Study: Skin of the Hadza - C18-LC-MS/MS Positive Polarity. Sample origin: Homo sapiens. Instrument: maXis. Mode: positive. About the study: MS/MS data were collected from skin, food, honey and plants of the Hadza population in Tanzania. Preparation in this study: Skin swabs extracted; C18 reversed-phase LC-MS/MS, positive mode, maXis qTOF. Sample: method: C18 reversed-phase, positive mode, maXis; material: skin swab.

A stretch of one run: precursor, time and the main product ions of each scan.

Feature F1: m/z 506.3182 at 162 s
86.064 [27.1]
92.043 [32.0]
133.085 [37.9]
133.107 [26.6]
160.090 [27.6]
165.061 [24.6]
176.032 [34.5]
194.122 [29.6]
195.123 [25.6]
226.045 [25.6]
231.053 [27.6]
232.088 [27.1]
237.112 [29.1]
245.132 [24.1]
258.048 [31.5]
261.136 [28.6]
263.135 [33.5]
265.134 [39.4]
267.160 [29.6]
275.065 [31.0]
279.119 [30.1]
280.982 [29.1]
285.123 [27.6]
295.099 [26.1]
314.059 [24.1]
335.187 [33.0]
345.146 [25.1]
431.154 [31.5]
445.273 [25.1]
453.284 [25.1]
470.727 [25.6]
479.690 [27.6]
489.290 [100.0]
491.290 [39.4]
499.747 [31.5]
504.333 [26.6]

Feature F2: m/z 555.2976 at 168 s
87.045 [10.8]
109.066 [12.3]
137.060 [9.3]
167.034 [9.0]
172.099 [11.3]
177.139 [10.1]
181.055 [15.1]
181.141 [13.8]
189.096 [20.4]
219.131 [10.5]
233.107 [9.6]
235.010 [9.8]
237.081 [8.8]
249.109 [16.1]
249.139 [10.8]
267.153 [23.1]
268.116 [9.0]
287.094 [10.8]
295.119 [9.1]
307.154 [9.3]
308.146 [8.8]
309.128 [16.6]
310.139 [26.7]
312.156 [13.3]
343.111 [9.5]
353.215 [9.0]
367.119 [9.5]
369.137 [10.3]
418.010 [9.6]
459.953 [10.5]
469.278 [9.5]
483.131 [13.5]
507.237 [10.6]
531.026 [11.0]
539.310 [9.6]
555.296 [100.0]

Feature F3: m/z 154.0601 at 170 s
95.049 [7.8]
95.093 [8.7]
96.024 [8.0]
101.016 [15.8]
104.140 [6.0]
106.996 [7.8]
108.963 [5.2]
109.067 [8.7]
109.100 [6.3]
121.048 [7.3]
122.028 [3.8]
127.035 [20.7]
129.042 [7.3]
137.098 [6.7]
140.061 [8.6]
141.052 [11.0]
142.051 [7.2]
143.058 [8.1]
152.038 [6.6]
154.060 [100.0]

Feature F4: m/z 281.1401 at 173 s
109.102 [29.8]
121.041 [22.7]
123.042 [25.8]
128.074 [23.2]
139.046 [35.4]
139.105 [26.3]
140.040 [21.2]
165.074 [29.8]
171.059 [27.8]
179.002 [20.7]
181.052 [49.0]
182.052 [26.3]
184.988 [23.7]
197.002 [20.7]
198.005 [21.7]
206.193 [24.7]
211.133 [23.7]
217.023 [29.3]
218.058 [23.2]
218.155 [23.7]
225.108 [20.7]
227.126 [21.2]
230.041 [26.8]
231.991 [20.7]
235.093 [27.8]
238.022 [28.3]
241.038 [29.3]
246.148 [32.3]
257.069 [23.7]
262.043 [25.2]
263.127 [22.7]
263.151 [24.2]
264.149 [30.8]
265.149 [28.3]
270.055 [33.8]
281.139 [100.0]

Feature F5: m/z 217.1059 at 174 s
83.050 [13.7]
84.961 [18.5]
88.981 [21.2]
111.077 [11.3]
133.102 [16.4]
134.107 [16.8]
135.082 [20.5]
137.091 [13.7]
139.030 [15.8]
139.112 [17.8]
143.070 [11.6]
145.101 [15.8]
151.113 [15.8]
153.092 [17.8]
153.119 [19.5]
156.100 [15.4]
157.094 [18.8]
167.067 [12.7]
172.100 [16.4]
175.081 [16.1]
175.100 [12.7]
177.980 [17.1]
182.090 [16.4]
182.957 [13.0]
183.103 [13.7]
184.021 [9.9]
188.089 [20.5]
194.948 [17.5]
199.095 [9.9]
200.134 [21.2]
201.110 [29.1]
206.067 [19.9]
208.768 [20.5]
209.043 [15.4]
212.957 [14.7]
217.107 [100.0]

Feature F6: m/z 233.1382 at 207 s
87.046 [35.3]
97.099 [25.6]
97.988 [35.9]
99.075 [33.3]
128.978 [28.2]
129.086 [21.2]
135.090 [42.3]
135.119 [48.7]
143.010 [30.8]
155.105 [32.1]
160.117 [29.5]
166.992 [16.0]
171.103 [78.9]
171.145 [39.7]
172.037 [22.4]
172.099 [100.0]
175.068 [25.6]
175.987 [24.4]
187.133 [38.5]
189.124 [28.2]
191.108 [26.9]
193.037 [23.1]
196.132 [35.3]
199.137 [25.6]
200.120 [31.4]
203.115 [32.1]
204.188 [41.0]
209.089 [22.4]
211.034 [6.4]
212.092 [34.6]
214.101 [32.7]
215.131 [39.7]
217.067 [14.1]
221.095 [37.2]
229.068 [19.9]
233.139 [23.1]

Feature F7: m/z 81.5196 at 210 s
79.016 [100.0]

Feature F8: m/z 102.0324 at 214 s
78.972 [17.2]
79.017 [100.0]
79.072 [4.4]
79.101 [12.1]
88.022 [80.5]
89.024 [18.3]
90.123 [6.5]
97.027 [36.4]

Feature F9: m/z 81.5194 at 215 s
79.015 [100.0]

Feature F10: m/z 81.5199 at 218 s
79.018 [79.0]
79.520 [100.0]

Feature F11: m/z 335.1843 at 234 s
95.085 [11.8]
140.985 [14.8]
155.071 [13.0]
162.071 [11.1]
163.097 [13.9]
170.118 [14.8]
172.084 [13.0]
183.062 [10.7]
193.123 [11.6]
203.955 [10.9]
210.114 [11.1]
219.096 [14.4]
223.096 [10.4]
225.045 [10.7]
239.198 [18.1]
248.108 [11.4]
256.146 [12.3]
265.193 [10.4]
269.876 [13.7]
283.102 [11.1]
290.113 [11.1]
291.161 [10.2]
295.123 [10.7]
297.165 [12.5]
298.177 [15.8]
298.225 [10.7]
304.101 [16.2]
316.131 [23.7]
317.139 [10.7]
319.189 [13.9]
319.277 [10.2]
326.153 [14.8]
327.166 [11.4]
327.198 [21.6]
330.100 [18.8]
335.187 [100.0]

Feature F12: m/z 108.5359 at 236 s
88.021 [43.5]
97.028 [100.0]
99.946 [66.1]
106.031 [87.1]

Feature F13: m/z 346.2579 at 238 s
83.048 [40.3]
121.100 [43.2]
126.097 [40.3]
143.112 [39.6]
151.120 [47.5]
153.091 [39.6]
155.107 [39.6]
161.095 [55.4]
165.091 [48.9]
165.124 [40.3]
172.105 [36.7]
175.112 [37.4]
175.145 [38.8]
179.110 [44.6]
192.157 [47.5]
193.165 [43.2]
207.015 [44.6]
208.175 [37.4]
209.051 [46.0]
214.089 [39.6]
231.194 [44.6]
262.181 [48.9]
267.201 [37.4]
274.194 [43.2]
275.198 [61.9]
286.231 [46.8]
293.209 [39.6]
294.209 [37.4]
296.130 [41.7]
300.133 [38.8]
311.222 [100.0]
312.233 [37.4]
325.100 [37.4]
329.207 [38.8]
344.174 [37.4]
346.257 [36.7]

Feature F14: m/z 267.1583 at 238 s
83.086 [40.3]
101.058 [35.7]
109.097 [30.5]
111.041 [48.0]
113.097 [42.8]
130.082 [25.3]
133.099 [28.6]
135.079 [33.8]
139.006 [33.8]
151.113 [31.8]
151.135 [27.9]
165.089 [29.9]
165.904 [26.6]
178.069 [33.8]
181.047 [26.6]
183.097 [26.6]
185.131 [33.1]
186.108 [37.7]
188.031 [26.6]
188.140 [24.7]
196.029 [40.3]
197.161 [24.7]
215.050 [39.0]
218.110 [42.2]
229.074 [26.0]
229.113 [42.2]
232.150 [29.9]
233.158 [30.5]
233.187 [33.1]
237.966 [26.6]
238.119 [60.4]
248.129 [33.1]
249.151 [29.9]
249.191 [41.6]
255.048 [42.2]
267.157 [100.0]

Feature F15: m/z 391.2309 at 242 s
93.070 [33.3]
109.066 [37.9]
121.030 [41.8]
124.083 [39.2]
141.103 [49.7]
147.945 [35.3]
153.099 [54.3]
157.091 [38.6]
167.075 [36.0]
177.092 [39.9]
184.129 [54.3]
189.091 [35.3]
189.113 [43.8]
203.126 [32.7]
209.115 [39.9]
210.157 [56.9]
220.107 [43.2]
227.129 [37.3]
229.207 [41.2]
234.959 [35.3]
247.051 [37.3]
262.111 [41.8]
263.151 [47.7]
267.098 [43.8]
277.176 [37.3]
307.143 [37.3]
316.223 [39.2]
321.680 [41.2]
333.120 [37.9]
355.224 [64.1]
363.168 [35.3]
373.225 [100.0]
374.232 [65.4]
380.174 [37.9]
381.225 [35.3]
389.193 [33.3]

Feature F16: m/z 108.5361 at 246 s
97.022 [18.0]
97.510 [18.0]
98.512 [100.0]

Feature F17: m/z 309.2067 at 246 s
109.063 [32.0]
121.063 [30.6]
122.096 [42.2]
123.077 [30.6]
129.091 [37.4]
146.067 [46.3]
153.095 [40.8]
154.097 [31.3]
161.118 [30.6]
165.089 [30.6]
166.126 [36.7]
168.043 [46.3]
185.134 [34.7]
189.113 [42.2]
192.113 [34.7]
196.104 [44.2]
196.171 [42.8]
200.044 [48.3]
202.156 [33.3]
207.153 [35.4]
211.066 [35.4]
223.137 [32.6]
225.042 [36.7]
229.153 [40.8]
238.133 [29.2]
240.054 [30.6]
241.105 [37.4]
241.127 [32.6]
251.158 [29.2]
290.212 [38.8]
291.123 [32.0]
294.198 [36.1]
296.090 [35.4]
299.174 [38.8]
307.210 [48.3]
309.207 [100.0]

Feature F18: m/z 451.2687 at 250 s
109.102 [16.9]
113.024 [17.3]
135.105 [18.3]
139.112 [19.3]
142.122 [18.3]
155.103 [17.3]
189.110 [17.3]
195.059 [19.9]
213.046 [19.9]
217.143 [21.9]
222.087 [20.9]
227.127 [16.6]
231.128 [19.3]
238.113 [18.9]
241.127 [16.9]
247.122 [20.6]
259.138 [15.9]
260.083 [15.9]
264.127 [17.6]
306.112 [20.6]
310.164 [15.9]
313.130 [18.9]
315.043 [17.6]
316.018 [20.9]
324.138 [15.9]
336.192 [18.9]
337.170 [16.3]
393.218 [27.6]
394.237 [18.9]
432.251 [19.9]
435.257 [22.9]
449.209 [23.9]
449.248 [51.2]
449.313 [22.6]
449.343 [17.9]
451.269 [100.0]

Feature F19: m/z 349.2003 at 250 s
99.044 [24.6]
111.075 [19.3]
126.091 [17.4]
138.091 [18.6]
141.088 [17.4]
155.088 [17.4]
155.123 [17.0]
159.120 [18.6]
172.045 [21.6]
183.105 [28.4]
187.136 [17.8]
195.173 [18.2]
202.111 [25.0]
212.104 [19.7]
219.175 [22.7]
221.110 [26.9]
227.189 [22.7]
228.139 [17.4]
232.227 [17.4]
248.130 [18.9]
259.209 [24.6]
263.122 [23.9]
265.171 [28.0]
276.134 [22.0]
283.229 [18.9]
284.054 [17.4]
298.699 [17.8]
300.127 [27.7]
304.111 [20.5]
305.107 [18.9]
313.249 [18.6]
331.242 [22.4]
332.187 [21.2]
347.147 [17.8]
347.188 [34.8]
349.197 [100.0]

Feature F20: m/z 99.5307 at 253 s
81.086 [4.6]
82.018 [54.2]
87.004 [64.2]
88.020 [71.6]
97.029 [100.0]
98.014 [11.0]

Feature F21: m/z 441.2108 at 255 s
111.082 [14.5]
123.042 [15.1]
143.066 [15.1]
147.114 [21.2]
157.128 [19.6]
164.166 [13.0]
167.111 [16.3]
188.064 [13.5]
191.075 [13.0]
209.045 [13.8]
209.158 [14.8]
220.174 [15.1]
260.157 [19.4]
261.040 [15.6]
263.129 [18.6]
263.158 [13.5]
268.187 [13.5]
279.092 [16.6]
281.112 [13.3]
281.155 [14.8]
289.156 [14.8]
303.179 [13.8]
313.168 [20.4]
317.741 [17.6]
353.226 [15.6]
367.202 [13.8]
381.220 [16.8]
422.845 [17.1]
424.305 [15.8]
425.260 [14.5]
425.334 [13.5]
425.654 [14.3]
434.473 [15.1]
438.270 [21.2]
439.273 [14.8]
441.214 [100.0]

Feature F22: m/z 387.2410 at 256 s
93.072 [39.5]
98.987 [40.3]
135.115 [37.1]
138.091 [41.1]
151.033 [37.9]
157.091 [41.9]
167.116 [46.0]
168.071 [43.6]
171.100 [35.5]
172.048 [41.9]
181.085 [54.1]
201.044 [38.7]
207.065 [43.6]
209.164 [40.3]
211.170 [54.8]
216.160 [45.2]
217.058 [46.0]
218.111 [47.6]
219.102 [45.2]
222.936 [54.8]
223.096 [44.4]
225.938 [35.5]
227.146 [45.2]
235.129 [44.4]
249.183 [39.5]
283.113 [41.1]
284.147 [46.0]
304.136 [48.4]
327.127 [50.8]
343.229 [36.3]
351.227 [42.7]
351.279 [58.9]
369.198 [41.1]
370.224 [36.3]
385.140 [36.3]
387.239 [100.0]

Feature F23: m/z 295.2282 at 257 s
81.072 [79.3]
99.080 [89.3]
99.108 [46.3]
109.104 [38.0]
123.122 [43.8]
125.095 [55.4]
136.073 [53.7]
137.135 [38.8]
147.121 [85.9]
149.143 [35.5]
151.113 [55.4]
157.103 [46.3]
162.038 [52.9]
163.116 [53.7]
165.117 [39.7]
171.120 [46.3]
180.073 [62.0]
181.127 [50.4]
181.163 [50.4]
183.052 [37.2]
183.092 [37.2]
189.112 [66.9]
201.163 [43.8]
203.119 [43.8]
211.069 [47.9]
214.134 [53.7]
235.056 [46.3]
235.206 [41.3]
241.201 [64.5]
245.070 [38.8]
248.017 [62.0]
249.130 [49.6]
249.152 [49.6]
251.127 [41.3]
259.211 [52.1]
277.219 [100.0]

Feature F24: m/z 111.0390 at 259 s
79.016 [71.9]
87.004 [35.3]
88.022 [100.0]
91.054 [28.1]
96.009 [48.2]
97.009 [39.6]
97.024 [32.4]
98.114 [5.8]
99.014 [52.5]
100.012 [51.8]
107.020 [35.3]

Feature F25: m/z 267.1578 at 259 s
88.047 [14.7]
95.051 [13.0]
107.053 [22.3]
107.082 [12.1]
116.000 [14.2]
120.080 [17.1]
125.053 [14.2]
149.137 [21.7]
151.069 [14.2]
172.092 [11.3]
173.106 [12.4]
175.115 [17.1]
177.126 [15.0]
179.108 [11.8]
181.171 [11.8]
184.890 [12.7]
186.003 [11.8]
189.132 [16.5]
201.106 [13.3]
208.058 [11.3]
210.907 [19.4]
216.122 [11.3]
217.134 [15.0]
222.099 [15.6]
223.128 [13.9]
223.181 [11.8]
227.057 [18.8]
227.116 [18.8]
232.139 [11.6]
238.099 [12.7]
243.057 [18.2]
245.070 [17.9]
248.057 [11.3]
249.152 [17.1]
263.761 [13.3]
267.158 [100.0]

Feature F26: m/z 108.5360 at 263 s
75.716 [2.6]
97.028 [34.7]
98.513 [100.0]
98.564 [8.9]
100.949 [2.6]

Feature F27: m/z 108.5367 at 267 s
75.093 [7.6]
87.001 [90.9]
94.857 [7.6]
97.027 [92.4]
98.016 [100.0]
99.012 [74.2]

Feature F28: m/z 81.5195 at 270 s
79.018 [100.0]
79.517 [4.5]

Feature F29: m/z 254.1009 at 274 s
93.013 [17.1]
109.027 [36.1]
121.100 [39.9]
134.122 [3.8]
139.076 [25.3]
151.108 [21.5]
157.008 [13.9]
157.973 [10.1]
158.021 [31.0]
163.074 [34.8]
167.131 [62.0]
170.193 [34.2]
172.099 [100.0]
173.092 [24.0]
182.191 [38.6]
187.146 [26.6]
190.167 [25.3]
191.155 [38.6]
192.179 [28.5]
207.159 [27.2]
209.126 [21.5]
214.117 [22.2]
215.123 [27.9]
216.034 [8.2]
219.137 [32.9]
223.095 [44.3]
225.125 [34.8]
229.071 [27.2]
231.110 [31.6]
233.057 [16.5]
236.090 [11.4]
237.186 [33.5]
254.101 [75.9]

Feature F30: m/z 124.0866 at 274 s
79.054 [18.4]
95.029 [24.7]
97.095 [19.2]
98.988 [18.8]
100.022 [18.1]
100.855 [6.3]
101.028 [15.5]
107.090 [17.0]
124.086 [100.0]

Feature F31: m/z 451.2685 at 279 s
108.091 [34.3]
117.073 [31.5]
120.065 [33.6]
127.075 [31.5]
133.101 [36.4]
137.098 [35.0]
139.049 [37.8]
161.098 [49.0]
200.132 [47.6]
213.099 [32.9]
216.143 [30.8]
233.201 [37.1]
249.145 [90.2]
255.188 [35.7]
271.086 [30.8]
291.154 [37.1]
294.185 [32.9]
295.120 [30.8]
301.079 [31.5]
325.141 [33.6]
336.835 [32.9]
348.858 [37.1]
358.173 [37.1]
358.225 [35.0]
365.031 [43.4]
369.076 [32.9]
377.229 [32.2]
394.257 [34.3]
406.221 [54.5]
407.099 [37.1]
408.276 [32.2]
428.885 [44.8]
448.324 [32.2]
449.193 [42.7]
449.252 [100.0]
451.267 [91.6]

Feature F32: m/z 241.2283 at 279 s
125.096 [51.9]
134.063 [68.4]
137.093 [21.5]
143.996 [72.1]
150.125 [38.0]
161.133 [50.6]
166.074 [93.7]
168.135 [46.8]
170.082 [97.5]
172.098 [69.6]
181.016 [87.4]
181.158 [68.4]
182.074 [51.9]
182.130 [49.4]
189.124 [83.5]
194.100 [62.0]
197.103 [84.8]
198.225 [63.3]
205.058 [24.0]
216.058 [54.4]
222.150 [58.2]
223.173 [100.0]
225.107 [63.3]
230.114 [70.9]
235.047 [55.7]
238.007 [62.0]

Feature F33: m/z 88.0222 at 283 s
79.021 [100.0]
88.023 [87.1]

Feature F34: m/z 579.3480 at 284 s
96.081 [13.1]
112.083 [16.0]
141.093 [13.7]
153.101 [13.7]
165.089 [16.2]
177.133 [21.1]
210.116 [15.0]
240.066 [13.4]
249.155 [13.1]
267.155 [13.1]
282.209 [17.3]
284.106 [12.4]
295.148 [15.7]
323.121 [13.4]
340.192 [16.2]
348.233 [12.6]
366.239 [17.0]
394.785 [16.2]
398.314 [13.1]
407.130 [12.6]
407.258 [15.2]
419.250 [13.4]
420.244 [14.2]
443.306 [15.0]
457.168 [13.1]
507.335 [12.9]
508.293 [13.1]
519.297 [13.9]
524.203 [12.4]
563.783 [16.5]
567.576 [16.7]
569.277 [13.1]
570.844 [19.1]
576.281 [17.0]
577.333 [53.1]
579.356 [100.0]

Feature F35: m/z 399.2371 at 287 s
108.088 [43.9]
125.097 [24.3]
127.111 [21.8]
128.112 [32.2]
139.081 [26.8]
159.107 [27.6]
160.125 [29.3]
169.085 [18.0]
173.121 [18.8]
177.059 [24.7]
178.998 [20.9]
180.048 [24.3]
187.092 [18.4]
197.138 [19.3]
198.131 [27.6]
210.027 [23.4]
227.127 [32.2]
236.099 [19.3]
252.182 [26.0]
282.112 [23.0]
282.710 [23.0]
287.241 [21.3]
289.138 [18.4]
298.187 [24.7]
317.212 [20.5]
319.188 [20.9]
337.173 [19.7]
347.699 [24.7]
348.140 [19.3]
356.075 [18.8]
356.675 [21.3]
363.967 [18.4]
384.238 [18.8]
397.222 [19.7]
397.265 [26.0]
399.233 [100.0]

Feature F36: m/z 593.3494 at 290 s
87.047 [5.0]
125.939 [6.5]
127.077 [6.2]
143.109 [5.9]
151.118 [5.2]
162.061 [5.3]
181.090 [5.4]
183.097 [5.2]
213.107 [5.0]
227.135 [5.1]
228.218 [5.5]
254.100 [5.5]
261.062 [6.2]
261.226 [5.4]
265.119 [5.7]
267.161 [7.7]
268.220 [5.7]
292.166 [5.0]
313.024 [5.6]
341.106 [5.7]
358.105 [5.2]
361.227 [5.4]
375.100 [6.8]
377.256 [5.9]
379.219 [5.4]
401.207 [5.3]
404.264 [6.4]
418.274 [5.7]
433.272 [5.6]
524.347 [5.8]
535.310 [8.1]
560.226 [6.0]
572.385 [5.2]
575.638 [5.1]
591.323 [7.7]
593.349 [100.0]

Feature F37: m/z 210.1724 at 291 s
85.062 [30.7]
97.990 [15.7]
100.099 [100.0]
105.978 [33.6]
114.973 [47.1]
123.110 [16.4]
127.071 [54.3]
138.138 [45.0]
144.008 [52.9]
146.960 [41.4]
149.060 [34.3]
151.977 [27.1]
152.038 [33.6]
162.083 [50.7]
165.140 [37.1]
168.184 [7.9]
168.943 [26.4]
169.106 [6.4]
173.124 [33.6]
174.908 [30.0]
176.220 [11.4]
177.039 [30.0]
185.957 [35.7]
186.063 [30.0]
186.994 [22.9]
187.983 [42.8]
188.916 [3.6]
198.100 [22.9]
200.084 [46.4]
200.999 [31.4]
202.012 [20.0]

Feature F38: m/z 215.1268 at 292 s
90.029 [52.1]
93.070 [77.5]
105.057 [100.0]
153.868 [7.0]
157.051 [50.7]
170.056 [23.9]
173.994 [54.9]
174.096 [74.7]
180.970 [43.7]
188.010 [81.7]
197.100 [91.6]
206.068 [52.1]

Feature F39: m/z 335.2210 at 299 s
102.055 [16.4]
120.081 [17.1]
132.036 [20.7]
133.082 [17.4]
141.992 [14.8]
147.122 [14.1]
149.099 [17.8]
151.077 [17.8]
166.056 [17.4]
171.100 [20.4]
172.137 [15.5]
178.059 [20.7]
179.109 [25.0]
193.096 [19.7]
224.023 [14.1]
226.111 [13.8]
233.076 [15.8]
236.115 [13.2]
244.209 [17.8]
245.067 [16.1]
250.120 [16.1]
256.101 [15.8]
261.140 [18.1]
262.227 [16.4]
271.142 [14.8]
283.133 [15.8]
294.103 [13.5]
299.147 [16.8]
301.089 [16.4]
303.121 [15.5]
307.673 [18.1]
319.189 [17.1]
319.228 [16.8]
333.062 [12.5]
333.185 [15.1]
335.219 [100.0]

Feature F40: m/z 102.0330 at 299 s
79.016 [25.6]
84.957 [29.0]
88.021 [100.0]
97.029 [36.9]
100.030 [31.8]
